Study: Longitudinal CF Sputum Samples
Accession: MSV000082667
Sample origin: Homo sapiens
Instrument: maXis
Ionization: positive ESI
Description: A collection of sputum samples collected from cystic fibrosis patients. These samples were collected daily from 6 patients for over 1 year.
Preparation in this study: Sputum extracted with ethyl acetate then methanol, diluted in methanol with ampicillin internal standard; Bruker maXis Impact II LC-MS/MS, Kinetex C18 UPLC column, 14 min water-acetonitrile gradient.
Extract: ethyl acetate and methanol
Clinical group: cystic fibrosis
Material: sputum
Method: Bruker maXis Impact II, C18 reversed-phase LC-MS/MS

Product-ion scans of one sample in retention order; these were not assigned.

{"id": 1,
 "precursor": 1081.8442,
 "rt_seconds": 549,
 "x": [184.0745, 666.4706, 668.4803, 685.5647, 688.2823, 699.9277, 703.5775, 704.5755, 720.4567, 725.5535, 726.5555, 727.5852, 752.5219, 756.5540, 778.5200, 794.6077],
 "relInt": [50, 8, 4, 4, 5, 6, 19, 12, 5, 100, 31, 6, 6, 4, 4, 4]}

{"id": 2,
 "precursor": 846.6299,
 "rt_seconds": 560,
 "x": [123.1177, 146.9798, 184.0738, 185.0745, 508.4644, 658.5699, 659.5946, 661.5378, 785.5345, 787.5671, 791.5915, 843.6654, 844.6131, 844.6741],
 "relInt": [4, 7, 100, 5, 5, 4, 4, 5, 6, 5, 5, 4, 7, 4]}

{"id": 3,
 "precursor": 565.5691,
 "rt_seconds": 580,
 "x": [104.1085, 111.0821, 184.0723, 281.2979, 282.2806, 282.3413, 283.2801, 284.2838, 299.3054, 309.3264, 310.3145, 310.3786, 311.3146, 323.2171, 327.3357, 328.3361],
 "relInt": [10, 7, 10, 24, 100, 6, 27, 5, 29, 15, 65, 4, 23, 5, 17, 5]}

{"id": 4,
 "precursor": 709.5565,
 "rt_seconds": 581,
 "x": [184.0745, 185.0788, 186.0790, 707.5471],
 "relInt": [100, 13, 17, 5]}

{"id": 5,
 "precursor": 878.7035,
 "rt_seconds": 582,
 "x": [184.0747, 185.0762, 818.6111, 819.6132, 876.6876, 878.7024],
 "relInt": [100, 6, 7, 5, 12, 13]}

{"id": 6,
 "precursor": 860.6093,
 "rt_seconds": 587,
 "x": [125.0010, 146.9821, 184.0732, 185.0774, 262.2527, 263.2594, 280.2650, 281.2599, 500.4784, 502.4974, 503.5103, 518.4933, 519.4939, 520.5010, 842.6069, 843.5941, 856.7136, 857.7086, 858.7318],
 "relInt": [4, 4, 100, 14, 63, 8, 8, 4, 16, 4, 5, 68, 22, 5, 17, 6, 8, 5, 7]}

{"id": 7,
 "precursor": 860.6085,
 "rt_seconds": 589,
 "x": [184.0728, 185.0741, 262.2530, 263.2568, 264.2680, 280.2654, 489.4772, 500.4806, 502.4919, 518.4912, 519.4874, 520.4896, 804.5472, 842.6032, 856.7207, 857.5849, 857.7162, 858.5997, 858.7327, 860.6094],
 "relInt": [100, 10, 41, 20, 7, 8, 4, 13, 6, 61, 11, 4, 4, 11, 4, 4, 5, 14, 6, 6]}

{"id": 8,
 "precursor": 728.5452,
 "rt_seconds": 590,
 "x": [146.9828, 184.0744, 185.0759, 337.2723, 338.2764, 339.2898, 340.2928, 392.2932, 523.4722, 542.4902, 543.4952, 545.4520, 589.5552, 666.4828, 667.4941, 669.4452, 670.4510, 725.5548],
 "relInt": [18, 100, 7, 24, 5, 20, 4, 5, 8, 14, 5, 9, 4, 9, 6, 13, 7, 5]}

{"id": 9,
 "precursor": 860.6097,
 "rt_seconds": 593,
 "x": [86.1000, 146.9810, 184.0743, 185.0721, 186.0764, 262.2508, 264.2852, 389.3022, 500.4866, 518.4891, 519.4891, 520.5095, 600.5006, 674.5069, 675.5350, 676.5311, 745.4857, 800.7441, 802.5323, 856.5679, 856.7031, 857.5774, 857.7446, 858.7141, 860.6220],
 "relInt": [4, 8, 100, 10, 5, 8, 5, 6, 14, 19, 10, 7, 5, 8, 6, 8, 4, 5, 5, 7, 10, 8, 5, 7, 4]}

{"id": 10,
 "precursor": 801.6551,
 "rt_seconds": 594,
 "x": [146.9832, 184.0736, 185.0750, 621.4841, 622.4866, 745.4744, 746.4809],
 "relInt": [7, 100, 8, 27, 9, 22, 6]}

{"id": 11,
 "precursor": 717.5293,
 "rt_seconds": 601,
 "x": [184.0736, 185.0793, 706.5292, 707.5426],
 "relInt": [100, 5, 15, 6]}

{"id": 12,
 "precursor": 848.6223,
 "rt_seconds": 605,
 "x": [184.0737, 185.0757, 250.2532, 488.4824, 506.4922, 507.4939, 787.5641, 830.5982],
 "relInt": [100, 9, 19, 6, 17, 6, 5, 5]}

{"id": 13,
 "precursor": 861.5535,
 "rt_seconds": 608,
 "x": [107.0524, 146.9850, 184.0736, 185.0709, 262.2655, 324.9985, 389.3095, 415.1734, 416.1856, 417.1807, 471.2273, 472.3555, 520.5229, 537.4984, 538.5247, 539.5208, 573.5234, 653.5897, 674.5107, 677.5508, 708.5291, 731.4040, 798.5010, 801.5474, 857.7208],
 "relInt": [8, 13, 100, 7, 8, 8, 12, 13, 9, 6, 11, 6, 8, 6, 7, 5, 5, 5, 6, 7, 5, 5, 6, 9, 5]}

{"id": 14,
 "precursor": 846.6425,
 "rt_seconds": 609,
 "x": [184.0737, 732.5655, 791.5918],
 "relInt": [100, 7, 6]}

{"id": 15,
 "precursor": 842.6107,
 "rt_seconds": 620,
 "x": [184.0730, 185.0780, 264.2693, 284.2623, 340.0861, 527.2326, 600.4417, 653.5569, 659.5518, 778.5974, 781.4923, 783.5411, 784.5351, 785.5425, 787.5511, 838.6604, 839.5652],
 "relInt": [100, 40, 9, 6, 7, 7, 10, 11, 6, 6, 12, 8, 7, 14, 15, 5, 6]}

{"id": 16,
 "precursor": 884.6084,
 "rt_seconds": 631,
 "x": [178.1119, 184.0721, 185.0083, 388.2997, 538.4263, 546.2830, 627.5275, 826.6679, 831.5202, 882.7125, 884.6055],
 "relInt": [3, 24, 2, 2, 2, 2, 3, 2, 3, 2, 100]}

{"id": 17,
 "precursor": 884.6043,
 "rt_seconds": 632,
 "x": [184.0759, 184.1142, 185.0803, 233.0157, 881.7063, 884.6077],
 "relInt": [6, 2, 4, 2, 2, 100]}

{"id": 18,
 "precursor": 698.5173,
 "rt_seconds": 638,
 "x": [184.0737, 185.0782, 245.2295, 261.2606, 266.2822, 279.2664, 335.2617, 337.2738, 338.2750, 339.2881, 364.2651, 365.2662, 559.5116],
 "relInt": [100, 4, 5, 5, 7, 13, 4, 60, 5, 31, 9, 5, 4]}

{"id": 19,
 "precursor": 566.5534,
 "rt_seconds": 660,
 "x": [134.1016, 247.2412, 252.2740, 263.1582, 264.2698, 265.2699, 282.2799, 283.2631, 283.2800, 284.2848, 310.3052, 407.3549],
 "relInt": [4, 5, 16, 5, 100, 16, 20, 9, 11, 5, 6, 4]}

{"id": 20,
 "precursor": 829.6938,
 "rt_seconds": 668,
 "x": [184.0743, 186.0809, 305.9782, 399.0485, 474.3691, 526.5131, 649.5172, 688.5665, 689.6022, 773.5141, 826.6570, 827.7084],
 "relInt": [100, 6, 6, 6, 4, 4, 9, 5, 4, 5, 9, 4]}

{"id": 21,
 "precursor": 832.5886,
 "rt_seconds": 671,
 "x": [146.9811, 184.0748, 186.0759, 311.2852, 361.2655, 389.3173, 390.3037, 481.2382, 528.4924, 543.2587, 613.5873, 647.4912, 648.4929, 649.5245, 649.5598, 650.5279, 653.5266, 709.5059, 771.4781, 773.4948, 774.5651, 775.5209, 776.6077, 828.6755, 830.5648, 830.6122, 832.5875],
 "relInt": [7, 100, 10, 4, 8, 6, 5, 5, 7, 6, 6, 26, 16, 5, 7, 6, 6, 5, 10, 8, 6, 7, 6, 5, 21, 7, 26]}

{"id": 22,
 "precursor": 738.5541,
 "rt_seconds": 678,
 "x": [86.0972, 119.0899, 146.9837, 164.9873, 167.1494, 184.0739, 185.0747, 186.0804, 191.1811, 209.1875, 227.1882, 269.2237, 419.2314, 420.2446, 431.2565, 559.4979, 593.5831, 599.5005, 600.4932, 681.4790, 683.4850],
 "relInt": [6, 4, 12, 4, 5, 100, 29, 11, 4, 4, 5, 4, 8, 5, 5, 7, 6, 9, 4, 8, 6]}

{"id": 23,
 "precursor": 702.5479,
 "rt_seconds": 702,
 "x": [135.1173, 184.0749, 279.2653, 337.2749, 338.2782, 339.2891, 340.2945, 364.2639, 365.2716, 561.5250],
 "relInt": [4, 100, 9, 14, 8, 56, 8, 14, 8, 6]}

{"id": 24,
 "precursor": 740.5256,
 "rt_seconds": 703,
 "x": [125.0029, 143.0925, 149.1372, 184.0770, 185.0703, 239.2388, 280.2939, 313.2831, 314.2805, 318.2448, 365.2679, 381.1496, 439.3750, 480.4925, 571.4784, 575.5308, 599.4955, 599.5499, 600.5052, 603.5370, 666.5856, 680.5074, 682.5146, 683.5193, 698.4720, 722.4738],
 "relInt": [8, 7, 6, 100, 12, 6, 6, 10, 6, 6, 8, 7, 6, 7, 5, 6, 21, 8, 16, 6, 7, 7, 5, 10, 6, 5]}

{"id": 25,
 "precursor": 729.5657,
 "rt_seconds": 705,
 "x": [146.9816, 184.0749, 337.2708, 339.2885, 339.3188],
 "relInt": [7, 100, 10, 10, 4]}

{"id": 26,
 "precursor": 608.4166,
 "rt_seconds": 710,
 "x": [139.1110, 193.1939, 266.2845, 268.2975, 270.1754, 282.2748, 310.3106, 316.2370, 324.2818, 361.3369, 423.3318, 545.5283, 547.4259, 575.5325, 608.4144],
 "relInt": [8, 5, 8, 15, 5, 7, 5, 6, 8, 5, 4, 5, 5, 6, 100]}

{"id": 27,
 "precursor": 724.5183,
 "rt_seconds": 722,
 "x": [92.0580, 120.9669, 135.1182, 146.9802, 153.1329, 164.0122, 184.0739, 279.2678, 283.1674, 301.2941, 306.2797, 337.2682, 337.3047, 339.2927, 363.2867, 386.2444, 392.2874, 459.2591, 523.4659, 545.4478, 561.5369, 562.5163, 567.3257, 583.5016, 585.5007, 586.5372, 601.5149, 623.3878, 667.4788, 669.4462, 669.4968, 680.4611, 681.4770, 682.4953, 722.5106, 724.5197],
 "relInt": [8, 15, 7, 15, 7, 8, 100, 17, 6, 6, 7, 24, 11, 27, 13, 8, 6, 7, 14, 20, 7, 9, 6, 10, 8, 9, 6, 12, 8, 23, 7, 11, 22, 12, 15, 25]}

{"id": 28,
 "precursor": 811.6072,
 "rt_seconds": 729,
 "x": [146.9825, 184.0740, 207.9947, 467.2565, 602.5223, 603.5251, 605.5488, 606.5521, 624.5007, 625.5099, 627.5397, 628.5347, 707.6210, 747.4999, 748.5004, 749.5031, 750.4996, 751.5175, 752.5403, 755.4850, 755.5243, 756.5892, 807.5764, 808.5808, 809.5857],
 "relInt": [22, 100, 5, 5, 6, 6, 8, 7, 11, 22, 12, 8, 5, 4, 13, 16, 5, 19, 5, 9, 6, 5, 13, 25, 9]}

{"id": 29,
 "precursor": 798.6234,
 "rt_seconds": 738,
 "x": [120.9700, 125.1286, 146.9829, 153.1671, 154.0929, 164.0111, 184.0732, 186.0805, 195.0061, 248.2419, 265.2157, 332.1902, 441.2345, 519.4292, 522.3521, 577.5400, 591.5748, 623.5073, 633.5171, 655.5209, 656.5715, 728.5154, 735.5147, 736.5268, 737.4938, 738.5437, 738.5864, 749.5474, 751.4997, 756.5480, 757.5032, 759.5167, 794.6033, 795.5958, 796.5197, 796.5837],
 "relInt": [12, 4, 15, 6, 5, 8, 100, 4, 8, 4, 6, 5, 4, 4, 5, 5, 8, 8, 5, 5, 10, 7, 15, 9, 7, 4, 5, 8, 4, 5, 4, 8, 10, 8, 15, 8]}

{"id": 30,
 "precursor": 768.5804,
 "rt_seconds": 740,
 "x": [146.9827, 164.0107, 184.0729, 185.0784, 186.0798, 194.9995, 627.5296, 709.5095, 726.5211, 766.5650, 768.5793],
 "relInt": [10, 10, 100, 9, 4, 4, 6, 11, 4, 15, 18]}

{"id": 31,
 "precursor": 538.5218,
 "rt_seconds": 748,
 "x": [252.2633, 264.2672, 265.2753, 282.2768],
 "relInt": [6, 100, 10, 35]}

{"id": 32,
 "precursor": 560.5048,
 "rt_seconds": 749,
 "x": [181.1579, 207.1177, 219.1777, 312.2907, 349.2086, 557.3816, 560.5023],
 "relInt": [6, 6, 4, 5, 4, 9, 100]}

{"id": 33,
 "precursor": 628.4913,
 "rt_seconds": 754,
 "x": [165.0530, 179.1087, 211.2044, 219.1442, 221.1138, 224.0677, 232.0532, 232.1014, 264.2691, 265.1928, 268.2633, 317.2034, 357.0836, 377.1785, 421.2558, 439.3722, 453.2397, 534.1974, 560.5056, 561.5059, 562.5191, 563.5037, 585.5366],
 "relInt": [8, 6, 7, 5, 6, 5, 5, 7, 8, 5, 10, 6, 12, 7, 6, 9, 5, 6, 100, 26, 6, 5, 5]}

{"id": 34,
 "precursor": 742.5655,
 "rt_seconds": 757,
 "x": [146.9887, 184.0740, 185.0743, 537.5204, 559.4714, 600.4949, 604.5378, 605.5406, 683.5005, 742.5665],
 "relInt": [9, 100, 11, 5, 6, 4, 5, 17, 17, 14]}

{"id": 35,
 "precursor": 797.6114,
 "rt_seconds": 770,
 "x": [86.1001, 112.1214, 146.9836, 148.9856, 155.1072, 184.0739, 185.0767, 195.0139, 549.4914, 591.5797, 613.5409, 735.5245, 736.5385, 737.5421, 747.5079, 776.5618, 782.5648, 784.5887, 794.6011, 795.5043],
 "relInt": [7, 5, 5, 5, 4, 100, 5, 4, 5, 6, 4, 10, 5, 17, 4, 4, 5, 4, 16, 5]}

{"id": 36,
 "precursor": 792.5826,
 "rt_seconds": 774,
 "x": [125.0029, 146.9810, 184.0731, 184.1019, 185.0758, 457.2337, 589.5479, 605.5388, 612.5326, 733.5021, 734.5134, 735.5363, 736.5219, 782.5575, 790.5344, 790.6186, 792.5816],
 "relInt": [5, 9, 100, 6, 8, 6, 5, 13, 5, 9, 7, 12, 4, 5, 5, 5, 16]}

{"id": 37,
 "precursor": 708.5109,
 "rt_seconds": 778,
 "x": [184.0741, 439.2014, 495.2663, 496.2675, 551.3301, 552.3302, 607.3905, 608.3926, 609.3914, 663.4562, 664.4562, 665.4636, 706.5386],
 "relInt": [100, 6, 28, 11, 55, 11, 44, 23, 5, 51, 24, 7, 7]}

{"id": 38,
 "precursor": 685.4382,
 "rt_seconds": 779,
 "x": [496.2710, 497.2764, 552.3359, 553.3343, 608.3954, 609.3998, 665.4586, 685.4373],
 "relInt": [2, 1, 1, 1, 1, 1, 1, 100]}

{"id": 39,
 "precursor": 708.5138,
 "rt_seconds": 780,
 "x": [184.0743, 185.0763, 439.2047, 495.2672, 496.2715, 551.3317, 552.3318, 607.3926, 608.3954, 609.4053, 663.4552, 664.4607, 665.4594, 708.5130],
 "relInt": [60, 5, 7, 47, 15, 87, 22, 100, 42, 10, 76, 34, 11, 6]}

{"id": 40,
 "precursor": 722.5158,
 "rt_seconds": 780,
 "x": [164.0115, 184.0747, 185.0770, 337.2666, 551.3291, 552.3254, 607.3984, 608.4025, 663.4548, 681.4783, 685.4395],
 "relInt": [6, 100, 13, 6, 11, 4, 5, 5, 4, 8, 50]}
